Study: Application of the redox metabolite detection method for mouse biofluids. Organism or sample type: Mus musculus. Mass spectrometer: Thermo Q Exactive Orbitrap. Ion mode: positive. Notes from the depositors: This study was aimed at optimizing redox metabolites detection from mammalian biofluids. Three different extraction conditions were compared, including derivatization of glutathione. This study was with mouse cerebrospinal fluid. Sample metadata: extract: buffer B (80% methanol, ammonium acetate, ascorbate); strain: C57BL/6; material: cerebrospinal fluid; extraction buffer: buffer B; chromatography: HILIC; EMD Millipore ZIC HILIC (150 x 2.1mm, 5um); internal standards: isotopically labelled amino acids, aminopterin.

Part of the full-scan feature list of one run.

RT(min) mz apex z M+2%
13.19 304.936 1.7e4 - -
13.19 157.086 1.7e4 - -
13.19 100.039 1.6e4 - -
13.19 153.102 1.6e4 - -
13.22 139.050 6.5e4 - -
13.22 74.099 4.6e4 - -
13.22 580.322 3.3e4 - -
13.22 116.107 3.0e4 - -
13.22 143.081 2.4e4 - -
13.22 261.121 2.4e4 - -
13.22 445.119 2.3e4 - -
13.22 400.305 2.2e4 - -
13.22 614.482 2.1e4 - -
13.22 157.122 2.0e4 - -
13.22 200.128 1.9e4 - -
13.26 142.086 2.5e4 - -
13.26 305.268 2.4e4 - -
13.30 236.897 4.2e4 - -
13.30 195.974 3.6e4 - -
13.30 144.102 3.5e4 - -
13.30 437.345 2.7e4 - -
13.30 173.201 2.5e4 - -
13.30 218.895 2.4e4 - -
13.30 129.139 2.3e4 - -
13.30 74.079 1.9e4 - -
13.30 588.445 1.6e4 - -
13.33 226.936 5.5e4 - -
13.33 234.185 5.2e4 - -
13.33 139.075 2.6e4 - -
13.33 223.064 2.6e4 - -
13.33 153.127 2.5e4 - -
13.33 107.070 2.5e4 - -
13.33 128.071 2.5e4 - -
13.33 292.908 2.4e4 - -
13.33 183.101 2.3e4 - -
13.33 252.123 2.2e4 - -
13.33 521.381 2.1e4 - -
13.37 252.159 4.2e4 - -
13.37 189.135 3.7e4 - -
13.37 212.164 2.9e4 - -
13.37 147.076 2.7e4 - -
13.37 460.269 2.3e4 - -
13.37 233.967 2.2e4 - -
13.37 577.413 1.8e4 - -
13.37 125.096 1.8e4 - -
13.41 408.272 3.4e4 - -
13.41 156.102 2.9e4 - -
13.41 493.407 2.7e4 - -
13.41 148.060 2.6e4 - -
13.41 141.139 2.3e4 - -
13.41 261.946 2.2e4 - -
13.41 120.044 1.8e4 - -
13.41 203.143 1.7e4 - -
13.44 124.041 4.1e4 - -
13.44 758.219 2.9e4 - -
13.44 287.221 2.7e4 - -
13.44 113.071 2.6e4 - -
13.44 251.046 2.3e4 - -
13.44 239.128 2.0e4 - -
13.48 274.910 4.4e4 - -
13.48 260.912 3.3e4 - -
13.48 236.897 3.0e4 - -
13.48 74.060 2.5e4 - -
13.48 322.910 1.9e4 - -
13.52 316.188 5.0e4 - -
13.52 98.984 4.6e4 - -
13.52 261.120 3.8e4 - -
13.52 312.167 3.3e4 - -
13.52 493.349 2.7e4 - -
13.52 154.134 2.4e4 - -
13.52 512.415 2.3e4 - -
13.52 273.253 2.1e4 - -
13.52 104.107 1.9e4 - -
13.55 240.096 3.1e4 - -
13.55 612.181 2.8e4 - -
13.55 280.983 2.6e4 - -
13.55 211.169 2.5e4 - -
13.55 215.164 2.2e4 - -
13.59 190.050 2.8e4 - -
13.59 309.227 2.6e4 - -
13.59 327.252 2.2e4 - -
13.59 344.227 2.1e4 - -
13.59 140.082 2.1e4 - -
13.59 131.118 2.0e4 - -
13.59 126.091 1.9e4 - -
13.59 556.441 1.8e4 - -
13.59 171.959 1.6e4 - -
13.63 125.038 4.4e4 - -
13.63 394.352 3.3e4 - -
13.63 250.051 3.1e4 - -
13.63 364.136 3.0e4 - -
13.63 358.979 2.9e4 - -
13.63 156.077 2.9e4 - -
13.63 499.205 2.7e4 - -
13.63 233.967 2.7e4 - -
13.63 375.937 2.4e4 - -
13.63 101.060 2.4e4 - -
13.63 252.123 2.3e4 - -
13.63 289.273 1.8e4 - -
13.63 173.117 1.7e4 - -
13.66 186.185 3.1e4 - -
13.66 138.055 2.3e4 - -
13.66 588.446 2.2e4 - -
13.66 153.127 2.0e4 - -
13.66 193.159 1.6e4 - -
13.70 468.389 3.0e4 - -
13.70 143.118 2.6e4 - -
13.70 278.247 2.6e4 - -
13.70 230.175 2.4e4 - -
13.70 124.112 2.2e4 - -
13.70 208.191 2.2e4 - -
13.70 294.206 2.1e4 - -
13.73 570.456 2.8e4 - -
13.73 247.227 2.7e4 - -
13.73 166.064 2.4e4 - -
13.73 278.268 2.2e4 - -
13.73 181.122 2.2e4 - -
13.73 336.310 2.2e4 - -
13.73 220.133 2.2e4 - -
13.73 202.069 2.1e4 - -
13.73 185.165 1.8e4 - -
13.73 448.349 1.8e4 - -
13.77 445.119 2.5e4 - -
13.77 437.345 2.5e4 - -
13.81 170.117 3.2e4 - -
13.81 120.044 1.9e4 - -
13.81 140.126 1.8e4 - -
13.81 165.113 1.6e4 - -
13.84 220.919 3.7e4 - -
13.84 117.102 3.1e4 - -
13.84 168.123 2.9e4 - -
13.84 185.117 2.8e4 - -
13.84 115.075 2.8e4 - -
13.84 113.071 2.6e4 - -
13.84 234.149 2.5e4 - -
13.84 759.220 2.4e4 - -
13.84 322.910 1.9e4 - -
13.84 185.154 1.8e4 - -
13.84 148.060 1.7e4 - -
13.84 432.237 1.7e4 - -
13.84 74.113 1.6e4 - -
13.84 159.065 1.6e4 - -
13.88 96.957 5.9e4 - -
13.88 74.099 4.3e4 - -
13.88 464.144 2.3e4 - -
13.88 195.138 2.1e4 - -
13.88 326.280 2.1e4 - -
13.88 157.086 1.9e4 - -
13.88 143.082 1.9e4 - -
13.92 74.098 7.9e4 - -
13.92 557.246 6.0e4 - -
13.92 111.117 2.1e4 - -
13.92 122.060 1.9e4 - -
13.92 236.113 1.8e4 - -
13.95 240.142 4.1e4 - -
13.95 535.264 4.0e4 - -
13.95 148.025 4.0e4 - -
13.95 355.154 3.5e4 - -
13.95 394.352 3.1e4 - -
13.95 277.179 2.7e4 - -
13.99 457.157 3.0e4 - -
13.99 460.269 2.4e4 - -
13.99 200.128 2.1e4 - -
13.99 165.088 1.8e4 - -
14.03 221.017 2.6e4 - -
14.03 266.914 2.4e4 - -
14.03 422.337 2.2e4 - -
14.03 210.113 1.8e4 - -
14.03 340.881 1.6e4 - -
14.05 244.190 3.1e4 - -
14.05 220.133 2.9e4 - -
14.05 261.121 2.5e4 - -
14.05 127.112 2.3e4 - -
14.05 425.287 2.1e4 - -
14.05 405.299 2.1e4 - -
14.05 215.164 2.0e4 - -
14.05 170.129 1.8e4 - -
14.08 139.050 6.3e4 - -
14.08 98.984 4.9e4 - -
14.08 84.081 4.0e4 - -
14.08 358.200 2.9e4 - -
14.08 234.149 2.8e4 - -
14.08 300.201 2.7e4 - -
14.08 239.083 2.5e4 - -
14.08 250.051 2.3e4 - -
14.08 137.116 2.0e4 - -
14.08 614.482 2.0e4 - -
14.08 363.046 1.9e4 - -
14.08 262.143 1.7e4 - -
14.08 256.175 1.7e4 - -
14.08 213.185 1.5e4 - -
14.10 231.069 6.1e4 - -
14.10 129.102 6.0e4 - -
14.10 177.109 3.4e4 - -
14.10 139.075 3.0e4 - -
14.10 124.040 3.0e4 - -
14.10 267.112 2.7e4 - -
14.10 166.064 2.6e4 - -
14.10 226.086 2.2e4 - -
14.10 289.273 1.8e4 - -
